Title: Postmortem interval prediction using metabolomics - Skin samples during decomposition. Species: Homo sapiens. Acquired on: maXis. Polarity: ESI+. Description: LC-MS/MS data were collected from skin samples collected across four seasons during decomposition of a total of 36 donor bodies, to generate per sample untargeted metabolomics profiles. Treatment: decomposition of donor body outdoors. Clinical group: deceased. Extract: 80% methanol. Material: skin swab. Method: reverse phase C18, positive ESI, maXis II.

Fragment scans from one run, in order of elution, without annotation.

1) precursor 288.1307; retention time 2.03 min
small (below 10%): [88.1106	109.1097	116.0629	143.1107	166.9874	171.0997	197.9784	201.0692	217.0583	225.0883	243.0979	252.9984	259.0433	272.1385]
medium (10-40%): [110.0731	125.0527	151.0464	156.0771	251.0394	270.1250	271.2253]
large (above 40% of base peak): [288.1294]

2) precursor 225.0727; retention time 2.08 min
medium (10-40%): [207.8505]
large (above 40% of base peak): [131.9602	162.1320	168.0914	173.0433	181.0443	185.0511	189.0785	189.1287	191.0637	192.1110	205.0428	207.0537	207.0673	207.1001	207.1405	208.1364	209.0741	209.1556]

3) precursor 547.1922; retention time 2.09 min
small (below 10%): [172.1327	184.1206	204.1073	215.1830	233.0477	234.0741	237.1098	291.0641	338.0527	339.1015	369.0929]
medium (10-40%): [233.0788	338.1055]
large (above 40% of base peak): [337.1024]

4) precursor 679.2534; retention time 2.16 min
small (below 10%): [337.0017	338.0730	338.1109	365.0262	366.0755	367.1398]
medium (10-40%): [366.1333]
large (above 40% of base peak): [337.1037	365.1332]

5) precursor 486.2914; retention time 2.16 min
small (below 10%): [112.1140	187.0659	188.0889	190.1108	191.0704	213.1573	252.0784	274.0826	285.1534	325.1948	383.1564	468.2912	484.0887]
medium (10-40%): [156.1045	157.0958	173.1465	185.0920	247.1317	300.1856]
large (above 40% of base peak): [187.1070	274.1395	486.2944]

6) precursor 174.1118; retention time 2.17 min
medium (10-40%): [109.1048	112.0826	156.1129]
large (above 40% of base peak): [118.0896	128.1053]

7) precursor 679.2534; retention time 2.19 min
small (below 10%): [337.0140	339.0926	365.0396	366.0670	367.1487]
medium (10-40%): [338.1056	366.1396]
large (above 40% of base peak): [337.1027	365.1349]

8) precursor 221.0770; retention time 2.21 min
small (below 10%): [105.0392	121.0027	134.1038	152.0757	163.0687	179.0562	185.1445	195.0462	202.0135	202.0996	203.0663	205.1050	215.0098	216.8619]
large (above 40% of base peak): [221.0730]

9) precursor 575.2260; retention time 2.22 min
small (below 10%): [217.1575	222.1542	230.1806	232.1465	261.1611	262.0818	262.1156	262.1394	265.0940	273.0453	283.1594	314.6712	365.0381	366.0714	572.2635]
medium (10-40%): [233.0697	263.1374	338.1048	366.1366]
large (above 40% of base peak): [261.1124	337.1009	365.1383]

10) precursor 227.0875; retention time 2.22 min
small (below 10%): [95.0468	101.0199	105.0331	123.0826	139.0631	143.1076	153.0908	156.8994	167.0373	167.0610	170.1493	174.0453	184.1264	191.0956	197.0015	209.1547	210.1286	211.0999	215.0253	222.1437]
medium (10-40%): [209.0705]
large (above 40% of base peak): [227.0887]

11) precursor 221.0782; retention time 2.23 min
small (below 10%): [163.0768]
medium (10-40%): [181.1247	219.0021]
large (above 40% of base peak): [221.0753]

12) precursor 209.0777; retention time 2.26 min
small (below 10%): [89.0456	92.0460	149.0384	163.1189	177.0476	178.0359	180.0903	181.0876	194.0580]
medium (10-40%): [105.0359	149.0595	190.1207]
large (above 40% of base peak): [209.0761]
